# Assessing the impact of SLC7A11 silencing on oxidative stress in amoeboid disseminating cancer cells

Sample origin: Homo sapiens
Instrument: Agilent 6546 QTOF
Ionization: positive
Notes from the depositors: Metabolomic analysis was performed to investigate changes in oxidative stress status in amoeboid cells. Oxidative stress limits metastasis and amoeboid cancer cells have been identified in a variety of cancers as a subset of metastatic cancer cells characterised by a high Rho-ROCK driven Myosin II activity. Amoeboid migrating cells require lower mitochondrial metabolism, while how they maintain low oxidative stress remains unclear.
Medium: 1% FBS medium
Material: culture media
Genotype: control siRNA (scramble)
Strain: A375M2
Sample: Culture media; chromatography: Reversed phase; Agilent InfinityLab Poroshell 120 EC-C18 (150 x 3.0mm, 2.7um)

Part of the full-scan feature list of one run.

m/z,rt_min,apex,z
921.127,11.32,6.6e3,-
132.079,11.34,3.6e4,-
146.060,11.34,3.4e4,-
118.063,11.34,2.2e4,-
144.078,11.34,2.2e4,-
158.081,11.34,2.1e4,-
978.278,11.34,2.0e4,-
978.350,11.34,1.7e4,-
130.064,11.34,1.5e4,-
1053.532,11.34,1.5e4,-
978.132,11.34,1.4e4,-
143.071,11.34,1.3e4,-
913.131,11.34,1.3e4,-
978.203,11.34,1.3e4,-
913.191,11.34,1.2e4,-
1053.377,11.34,1.1e4,-
978.494,11.34,1.0e4,-
117.055,11.34,9.4e3,-
1141.073,11.34,9.2e3,-
1140.985,11.34,6.7e3,3
855.993,11.34,5.7e3,-
1244.710,11.34,5.4e3,-
115.053,11.36,1.1e4,-
352.122,11.57,3.2e4,-
103.053,11.57,2.9e4,-
132.079,11.57,2.8e4,-
146.058,11.57,2.6e4,-
130.063,11.57,2.4e4,-
144.079,11.57,1.9e4,-
126.053,11.57,1.4e4,-
107.048,11.57,1.2e4,-
104.048,11.57,1.2e4,-
143.071,11.57,1.0e4,-
129.068,11.57,6.4e3,-
115.052,11.57,5.8e3,-
158.082,11.59,2.3e4,-
146.094,11.59,1.5e4,-
117.056,11.59,1.4e4,-
313.111,11.59,1.1e4,-
263.135,11.59,7.6e3,-
877.225,11.69,8.3e3,-
745.839,11.69,7.7e3,-
784.993,11.71,9.1e3,-
828.659,11.71,7.6e3,-
828.602,11.71,7.2e3,-
243.084,11.74,1.8e4,-
791.571,11.76,6.2e3,-
791.680,11.77,7.0e3,-
884.639,11.79,6.5e3,-
791.518,11.81,6.9e3,-
791.468,11.82,5.6e3,-
1539.973,11.89,5.9e3,-
390.876,11.96,5.5e3,-
1476.060,11.97,5.7e3,-
1490.899,11.99,5.7e3,-
117.055,12.06,3.3e4,-
335.094,12.06,2.7e4,-
129.068,12.06,2.5e4,-
107.047,12.06,2.4e4,-
203.114,12.06,1.7e4,-
263.135,12.06,1.4e4,-
505.037,12.06,1.3e4,-
104.055,12.06,1.2e4,-
131.047,12.06,1.2e4,-
105.043,12.06,1.1e4,-
102.045,12.06,1.1e4,-
144.078,12.06,9.2e3,-
603.227,12.06,8.8e3,-
105.068,12.06,7.8e3,-
172.073,12.07,2.6e4,-
217.130,12.07,1.5e4,-
192.099,12.07,1.4e4,-
128.060,12.07,1.0e4,-
214.914,12.14,1.0e4,-
196.904,12.21,9.6e3,-
331.203,12.21,7.5e3,-
118.918,12.21,7.2e3,-
700.166,12.22,2.0e4,1
176.968,12.22,5.5e3,-
390.876,12.31,5.5e3,-
1022.630,12.42,5.9e3,-
657.224,12.47,1.6e4,1
1022.535,12.47,5.4e3,-
274.087,12.49,8.5e3,-
292.097,12.54,6.5e3,-
658.227,12.54,5.1e3,-
1247.600,12.89,1.7e4,-
1222.911,12.89,1.3e4,-
1458.687,12.89,6.8e3,2
1227.435,12.89,6.2e3,-
1253.302,12.89,6.0e3,-
1222.741,12.91,3.7e4,-
950.697,12.91,2.2e4,3
951.136,12.91,1.8e4,-
1225.179,12.91,1.7e4,-
1225.466,12.91,1.6e4,-
950.585,12.91,1.5e4,3
1072.527,12.91,1.5e4,-
1072.406,12.91,1.4e4,-
1074.398,12.91,1.3e4,2
1227.883,12.91,1.1e4,-
1072.148,12.91,1.1e4,2
1074.270,12.91,9.6e3,2
1429.874,12.91,9.4e3,-
1455.530,12.91,9.3e3,-
1252.876,12.91,8.8e3,-
1225.037,12.91,8.5e3,1
1426.696,12.91,8.3e3,-
1252.599,12.91,8.0e3,-
1250.733,12.91,7.0e3,-
1253.017,12.91,7.0e3,-
1432.532,12.91,6.8e3,-
955.020,12.91,6.7e3,-
1432.200,12.91,6.0e3,2
1458.512,12.91,5.5e3,-
1221.890,12.92,3.7e4,1
1069.671,12.92,3.5e4,-
950.807,12.92,3.2e4,-
1070.031,12.92,3.1e4,-
1222.754,12.92,2.9e4,-
1425.371,12.92,2.2e4,3
247.070,12.92,2.0e4,-
1225.454,12.92,1.8e4,-
1221.745,12.92,1.8e4,-
1225.316,12.92,1.7e4,-
1247.170,12.92,1.7e4,-
1247.458,12.92,1.7e4,-
1225.745,12.92,1.6e4,-
1247.613,12.92,1.6e4,-
1070.154,12.92,1.6e4,-
1225.603,12.92,1.5e4,-
1072.279,12.92,1.5e4,-
1429.358,12.92,1.4e4,-
1247.317,12.92,1.4e4,-
1429.539,12.92,1.4e4,-
1069.153,12.92,1.3e4,-
1247.743,12.92,1.3e4,-
1227.731,12.92,1.3e4,-
1227.744,12.92,1.2e4,-
1454.873,12.92,1.1e4,-
1425.205,12.92,1.1e4,3
1425.393,12.92,1.1e4,-
1247.474,12.92,1.1e4,-
1227.462,12.92,1.1e4,1
1455.201,12.92,1.0e4,-
1225.587,12.92,1.0e4,-
855.829,12.92,1.0e4,-
856.123,12.92,9.1e3,-
1074.641,12.92,8.9e3,-
855.728,12.92,8.9e3,-
1072.779,12.92,8.8e3,-
1252.731,12.92,8.6e3,-
209.113,12.92,8.4e3,-
953.360,12.92,8.3e3,-
1228.301,12.92,8.3e3,-
1247.021,12.92,8.3e3,1
1227.612,12.92,8.1e3,-
1252.751,12.92,8.1e3,-
1429.024,12.92,7.8e3,3
1225.879,12.92,7.8e3,-
1426.077,12.92,7.8e3,-
1425.223,12.92,7.7e3,2
1074.145,12.92,7.5e3,2
1430.023,12.92,7.1e3,-
1074.909,12.92,6.9e3,-
1252.439,12.92,6.4e3,1
1458.855,12.92,6.2e3,-
1454.891,12.92,5.6e3,-
291.115,12.94,2.3e4,-
1223.031,12.94,1.4e4,-
1429.200,12.94,1.4e4,2
1074.024,12.94,9.9e3,2
1454.856,12.94,9.3e3,2
1228.027,12.94,9.3e3,-
1197.887,12.94,7.7e3,-
1228.171,12.94,7.6e3,-
1429.049,12.94,6.8e3,3
1247.183,12.94,6.8e3,-
1228.591,12.94,6.5e3,-
1253.178,12.94,6.1e3,-
1227.302,12.94,6.0e3,-
1454.705,12.94,5.6e3,3
1432.855,12.94,5.5e3,3
1048.276,12.94,5.4e3,-
422.130,12.96,2.8e4,1
1430.042,12.96,8.5e3,-
1225.765,12.96,7.7e3,-
1197.451,12.96,7.5e3,-
1430.210,12.96,7.3e3,-
1228.041,12.96,5.5e3,-
160.040,12.97,1.2e4,-
1446.552,12.97,6.9e3,-
1397.190,12.97,6.9e3,-
1240.189,12.99,1.3e4,-
1240.465,12.99,1.0e4,-
1197.591,12.99,7.9e3,-
1243.173,12.99,6.7e3,-
1446.901,12.99,6.7e3,-
1240.177,13.01,1.4e4,-
1240.035,13.01,1.4e4,-
1085.280,13.01,1.1e4,-
1239.893,13.01,1.1e4,1
1239.748,13.01,9.6e3,-
1446.538,13.01,8.6e3,-
1240.483,13.01,8.3e3,-
1069.914,13.01,8.2e3,-
1239.909,13.01,8.0e3,-
1085.141,13.01,7.1e3,-
1446.696,13.01,7.0e3,-
1446.568,13.01,6.5e3,-
1085.306,13.01,6.1e3,-
1240.445,13.01,5.6e3,-
1085.160,13.02,1.0e4,2
1240.607,13.02,7.2e3,-
1446.867,13.02,7.1e3,-
1447.207,13.02,5.3e3,-
1240.320,13.04,1.5e4,-
1085.040,13.04,9.7e3,2
1085.538,13.04,9.2e3,-
425.130,13.04,9.2e3,-
1446.723,13.04,7.2e3,-
1446.386,13.04,6.5e3,2
1084.911,13.04,6.4e3,2
1239.769,13.04,5.9e3,-
1240.052,13.06,1.6e4,-
277.136,13.06,1.4e4,-
1446.708,13.06,7.8e3,-
1446.397,13.09,5.9e3,2
371.234,13.14,2.8e4,-
687.203,13.16,2.5e4,1
709.185,13.16,8.0e3,-
389.244,13.26,8.7e3,-
236.896,13.32,6.6e3,-
338.152,13.41,9.4e3,-
390.875,13.41,8.2e3,-
389.108,13.42,1.5e4,-
346.253,13.44,3.7e4,-
367.126,13.44,3.2e4,-
290.112,13.44,1.5e4,-
116.939,13.46,6.5e3,-
118.918,13.47,1.7e4,-
287.301,13.47,9.4e3,-
269.131,13.47,8.2e3,-
102.923,13.49,6.8e3,-
190.083,13.51,1.3e4,-
306.175,13.51,9.1e3,-
371.234,13.52,3.4e4,-
687.203,13.52,9.6e3,-
555.024,13.56,7.5e3,-
883.100,13.57,3.7e4,1
735.138,13.57,3.3e4,1
1041.233,13.57,3.3e4,1
253.126,13.57,3.1e4,1
239.075,13.57,2.9e4,-
142.029,13.57,2.7e4,-
266.543,13.57,2.0e4,-
707.140,13.57,1.9e4,1
362.087,13.57,1.9e4,2
346.085,13.57,1.9e4,2
345.052,13.57,1.9e4,-
1069.230,13.57,1.8e4,1
181.070,13.57,1.7e4,-
251.111,13.57,1.7e4,-
532.079,13.57,1.6e4,-
186.019,13.57,1.5e4,-
433.590,13.57,1.5e4,-
274.557,13.57,1.4e4,-
1025.256,13.57,1.3e4,1
724.968,13.57,1.3e4,-
494.133,13.57,1.3e4,-
153.997,13.57,1.2e4,-
1375.319,13.57,1.1e4,1
213.135,13.57,1.1e4,-
159.089,13.57,1.0e4,-
1403.324,13.57,1.0e4,1
204.003,13.57,9.8e3,-
516.103,13.57,9.8e3,-
354.100,13.57,8.6e3,-
433.613,13.57,8.5e3,2
187.026,13.57,8.4e3,-
889.115,13.57,7.5e3,-
679.144,13.57,7.5e3,-
347.085,13.57,7.5e3,-
729.125,13.57,7.0e3,-
291.111,13.57,7.0e3,-
170.042,13.57,7.0e3,-
301.063,13.57,6.7e3,-
905.080,13.57,6.4e3,-
1239.167,13.57,6.2e3,1
107.511,13.57,6.1e3,-
1245.185,13.57,6.0e3,-
867.123,13.57,5.9e3,-
395.038,13.57,5.8e3,-
549.008,13.59,3.3e4,1
419.051,13.59,2.0e4,1
753.143,13.59,1.3e4,1
510.161,13.59,1.2e4,-
198.949,13.59,1.2e4,-
217.060,13.59,1.1e4,-
1063.216,13.59,1.1e4,1
1091.213,13.59,8.8e3,-
130.063,13.59,8.7e3,-
513.130,13.59,8.3e3,-
403.074,13.59,8.3e3,-
533.034,13.59,8.1e3,-
214.014,13.59,8.0e3,-
103.052,13.59,6.9e3,-
1425.301,13.59,6.9e3,1
1058.736,13.59,6.8e3,-
238.023,13.59,6.8e3,-
341.042,13.59,5.8e3,-
116.051,13.59,5.5e3,-
389.107,13.61,3.6e4,-
138.020,13.61,8.0e3,-
159.009,13.61,5.2e3,-
320.155,13.64,2.1e4,-
398.126,13.69,1.8e4,-
333.246,13.73,1.9e4,-
390.879,13.73,6.2e3,-
266.168,13.84,2.5e4,-
198.182,13.84,8.3e3,-
488.290,13.91,9.7e3,-
471.176,13.96,3.4e4,1
160.040,14.08,7.3e3,-
309.122,14.09,5.7e3,-
709.185,14.11,2.3e4,1
353.111,14.11,1.1e4,-
447.285,14.16,1.1e4,-
289.135,14.24,5.7e3,-
158.958,14.26,1.6e4,-
424.105,14.33,3.3e4,-
536.275,14.33,1.7e4,1
514.293,14.33,1.2e4,-
402.123,14.33,6.8e3,-
242.280,14.38,2.5e4,-
589.444,14.38,1.1e4,-
611.426,14.38,6.6e3,-
496.332,14.41,5.9e3,-
176.969,14.43,9.1e3,-
608.225,14.49,2.0e4,-
345.081,14.49,1.4e4,-
626.236,14.49,1.2e4,-
664.191,14.49,7.3e3,-
332.595,14.49,6.9e3,-
336.173,14.51,5.9e3,-
412.856,14.53,5.9e3,-
218.886,14.54,5.8e3,-
281.095,14.54,5.2e3,-
337.193,14.58,6.8e3,-
523.172,14.61,1.6e4,-
196.905,14.64,3.1e4,-
373.213,14.66,5.2e3,-
212.115,14.69,9.4e3,-
102.924,14.73,9.3e3,-
147.078,14.74,1.6e4,-
119.084,14.74,7.9e3,-
336.248,14.76,1.9e4,-
477.157,14.76,5.2e3,-
345.081,14.78,7.6e3,-
365.187,14.79,7.1e3,-
518.314,14.79,5.4e3,-
118.919,14.81,2.1e4,-
539.387,14.81,5.8e3,-
557.211,14.83,8.6e3,-
279.152,14.86,5.9e3,-
274.270,14.89,3.4e4,1
313.353,14.89,1.3e4,1
453.204,14.89,1.1e4,-
213.143,14.91,2.4e4,-
320.326,14.91,6.4e3,-
338.337,14.93,3.7e4,1
377.345,14.93,1.6e4,1
240.228,14.93,8.3e3,-
116.939,14.93,7.6e3,-
301.281,14.93,6.9e3,-
353.225,14.94,8.0e3,-
318.296,14.96,2.3e4,-
340.278,14.96,1.1e4,-
351.210,14.96,5.2e3,-
230.244,14.98,6.1e3,-
539.146,14.99,1.3e4,-
453.184,15.01,5.2e3,-
362.320,15.04,5.1e3,-
335.101,15.06,1.1e4,-
323.142,15.06,6.6e3,-
249.218,15.11,2.8e4,1
505.328,15.11,2.2e4,1
399.193,15.11,1.8e4,-
548.332,15.11,5.6e3,-
365.272,15.14,1.7e4,-
343.291,15.14,1.2e4,-
240.229,15.14,1.1e4,-
353.225,15.18,1.2e4,-
298.866,15.18,6.8e3,-
523.173,15.21,2.1e4,1
583.248,15.21,1.1e4,1
451.225,15.24,6.4e3,-
353.384,15.29,8.8e3,-
250.174,15.34,1.4e4,-
466.235,15.36,1.3e4,-
